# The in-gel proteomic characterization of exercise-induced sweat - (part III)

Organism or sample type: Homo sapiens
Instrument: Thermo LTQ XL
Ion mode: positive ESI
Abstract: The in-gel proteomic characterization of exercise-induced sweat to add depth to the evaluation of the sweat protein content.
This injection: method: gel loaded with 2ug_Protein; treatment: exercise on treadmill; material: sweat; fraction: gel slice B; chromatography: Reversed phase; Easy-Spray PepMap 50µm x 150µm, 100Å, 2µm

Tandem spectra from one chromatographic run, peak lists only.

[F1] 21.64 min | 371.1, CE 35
Mass | relative abundance
--- | ---
147.0 | 3
352.9 | 15
354.1 | 4
355.1 | 100

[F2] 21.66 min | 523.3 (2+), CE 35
Mass | relative abundance
--- | ---
379.9 | 14
405.6 | 8
408.9 | 6
414.4 | 100
423.3 | 30
486.9 | 6
502.9 | 7
504.9 | 30
505.5 | 23
506.2 | 6
514.2 | 14
590.4 | 10
758.5 | 13
845.5 | 14

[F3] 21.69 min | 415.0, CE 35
Mass | relative abundance
--- | ---
300.6 | 3
327.1 | 100
344.7 | 12
396.3 | 4
397.0 | 13
399.1 | 5
406.0 | 4

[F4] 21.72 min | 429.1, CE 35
Mass | relative abundance
--- | ---
341.0 | 100
358.7 | 9
410.3 | 3
411.1 | 7

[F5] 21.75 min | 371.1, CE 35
Mass | relative abundance
--- | ---
352.8 | 20
355.0 | 100

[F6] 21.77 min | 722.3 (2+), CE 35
Mass | relative abundance
--- | ---
321.4 | 14
575.3 | 20
584.3 | 100
585.0 | 36
607.9 | 15
640.8 | 13
703.9 | 36
705.0 | 16
878.6 | 19
1007.4 | 12
1008.6 | 11
1105.2 | 12
1167.4 | 72
1168.5 | 15

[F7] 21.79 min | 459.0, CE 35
Mass | relative abundance
--- | ---
250.0 | 6
331.1 | 4
339.0 | 42
340.8 | 3
345.0 | 5
350.1 | 4
352.1 | 17
364.9 | 13
383.0 | 100
413.1 | 4
422.7 | 4
441.0 | 36
442.1 | 35
449.8 | 5

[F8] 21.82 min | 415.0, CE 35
Mass | relative abundance
--- | ---
327.0 | 100
344.7 | 11
396.4 | 5
397.1 | 11
399.1 | 5
405.6 | 3

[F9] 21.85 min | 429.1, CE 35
Mass | relative abundance
--- | ---
319.0 | 6
341.1 | 100
358.6 | 9
411.0 | 7

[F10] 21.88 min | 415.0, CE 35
Mass | relative abundance
--- | ---
327.0 | 100
344.8 | 9
397.0 | 15
399.1 | 4
406.0 | 3

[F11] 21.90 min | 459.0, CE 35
Mass | relative abundance
--- | ---
250.1 | 6
262.9 | 3
331.1 | 9
339.0 | 41
344.9 | 7
349.0 | 4
349.9 | 5
352.1 | 16
364.8 | 7
383.0 | 100
440.3 | 8
441.1 | 27
442.0 | 27
450.2 | 4

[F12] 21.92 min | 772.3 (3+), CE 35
Mass | relative abundance
--- | ---
679.7 | 83
680.3 | 100
734.5 | 7
754.1 | 7
755.1 | 9
756.1 | 51
792.0 | 9
805.4 | 12
835.0 | 22
835.6 | 10
870.5 | 7
871.1 | 11
906.0 | 7
1019.9 | 12

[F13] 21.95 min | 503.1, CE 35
Mass | relative abundance
--- | ---
221.0 | 8
281.0 | 100
298.2 | 6
341.0 | 14
389.1 | 6
415.0 | 26
427.0 | 6
443.1 | 8
445.1 | 6
467.0 | 4
483.0 | 46
484.2 | 5
485.1 | 20
486.1 | 8

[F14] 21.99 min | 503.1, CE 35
Mass | relative abundance
--- | ---
221.1 | 8
281.1 | 100
298.7 | 4
341.1 | 17
415.0 | 32
427.1 | 8
443.2 | 11
445.1 | 6
467.1 | 5
483.0 | 61
484.2 | 6
485.0 | 23
486.1 | 10
502.8 | 4

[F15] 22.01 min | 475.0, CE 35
Mass | relative abundance
--- | ---
263.9 | 7
265.9 | 18
295.9 | 13
297.9 | 10
360.6 | 4
380.9 | 5
399.3 | 3
429.9 | 4
430.9 | 4
433.7 | 6
439.1 | 9
456.8 | 45
457.9 | 100
459.1 | 4

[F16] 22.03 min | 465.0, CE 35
Mass | relative abundance
--- | ---
370.9 | 4
423.7 | 4
445.1 | 100
446.3 | 6
447.1 | 36
448.1 | 11
455.8 | 5

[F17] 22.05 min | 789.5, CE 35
Mass | relative abundance
--- | ---
512.5 | 20
577.3 | 21
590.6 | 18
625.5 | 21
662.0 | 22
669.1 | 16
675.2 | 28
701.0 | 15
704.9 | 16
708.0 | 20
745.5 | 14
753.0 | 21
770.9 | 42
771.6 | 100

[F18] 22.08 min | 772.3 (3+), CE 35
Mass | relative abundance
--- | ---
669.1 | 4
680.0 | 100
681.1 | 6
736.6 | 5
754.6 | 12
755.9 | 41
756.6 | 8
791.5 | 5
805.4 | 7
835.3 | 13
836.2 | 5
906.4 | 6
1019.1 | 5
1019.9 | 10

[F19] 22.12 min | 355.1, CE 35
Mass | relative abundance
--- | ---
267.1 | 100
284.9 | 15
336.9 | 3
339.2 | 4

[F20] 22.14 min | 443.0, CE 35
Mass | relative abundance
--- | ---
156.1 | 5
200.0 | 38
232.1 | 11
234.1 | 5
265.0 | 30
266.0 | 100
323.1 | 15
334.1 | 6
336.0 | 13
349.1 | 5
366.9 | 6
424.1 | 6
425.0 | 29
426.0 | 61

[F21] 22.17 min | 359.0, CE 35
Mass | relative abundance
--- | ---
175.1 | 5
268.0 | 5
269.0 | 10
270.0 | 18
270.9 | 9
315.0 | 3
323.1 | 3
326.9 | 5
341.0 | 100
342.0 | 5
342.9 | 5
344.8 | 3
358.7 | 4

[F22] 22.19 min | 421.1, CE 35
Mass | relative abundance
--- | ---
209.9 | 100
327.0 | 4
402.3 | 6
403.0 | 26
404.0 | 37

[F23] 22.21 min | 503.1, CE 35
Mass | relative abundance
--- | ---
221.1 | 6
281.1 | 100
298.3 | 4
341.1 | 11
415.0 | 26
427.1 | 3
443.2 | 12
445.2 | 5
483.0 | 51
484.3 | 9
485.1 | 20
486.1 | 6
493.5 | 6
501.0 | 3

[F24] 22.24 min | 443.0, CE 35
Mass | relative abundance
--- | ---
156.0 | 4
200.1 | 41
232.0 | 8
264.9 | 25
265.9 | 100
267.0 | 4
323.0 | 16
334.1 | 4
336.2 | 12
349.2 | 5
406.9 | 4
424.5 | 12
425.1 | 23
426.1 | 66

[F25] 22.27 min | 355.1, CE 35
Mass | relative abundance
--- | ---
267.0 | 100
284.9 | 14
337.0 | 4
339.1 | 5

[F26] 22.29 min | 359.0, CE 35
Mass | relative abundance
--- | ---
175.1 | 5
265.0 | 3
268.3 | 5
269.2 | 13
270.1 | 18
271.1 | 7
323.2 | 4
324.3 | 4
327.0 | 9
340.3 | 11
341.0 | 100
342.2 | 10
358.6 | 5

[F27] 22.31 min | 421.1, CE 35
Mass | relative abundance
--- | ---
178.2 | 4
210.0 | 100
376.8 | 3
402.3 | 6
403.1 | 27
404.1 | 41
405.0 | 4

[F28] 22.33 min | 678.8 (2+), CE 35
Mass | relative abundance
--- | ---
473.6 | 20
563.8 | 29
564.9 | 40
580.6 | 24
581.5 | 22
589.9 | 26
632.0 | 39
643.0 | 27
656.7 | 24
658.1 | 24
660.0 | 92
661.0 | 100
748.4 | 46
861.5 | 31

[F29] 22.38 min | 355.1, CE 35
Mass | relative abundance
--- | ---
267.0 | 100
284.9 | 15
336.9 | 5
339.0 | 5

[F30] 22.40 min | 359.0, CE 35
Mass | relative abundance
--- | ---
175.1 | 8
268.0 | 6
268.9 | 14
270.0 | 19
271.0 | 6
287.9 | 6
311.3 | 4
323.3 | 3
327.0 | 11
340.9 | 100
341.9 | 6
343.1 | 4
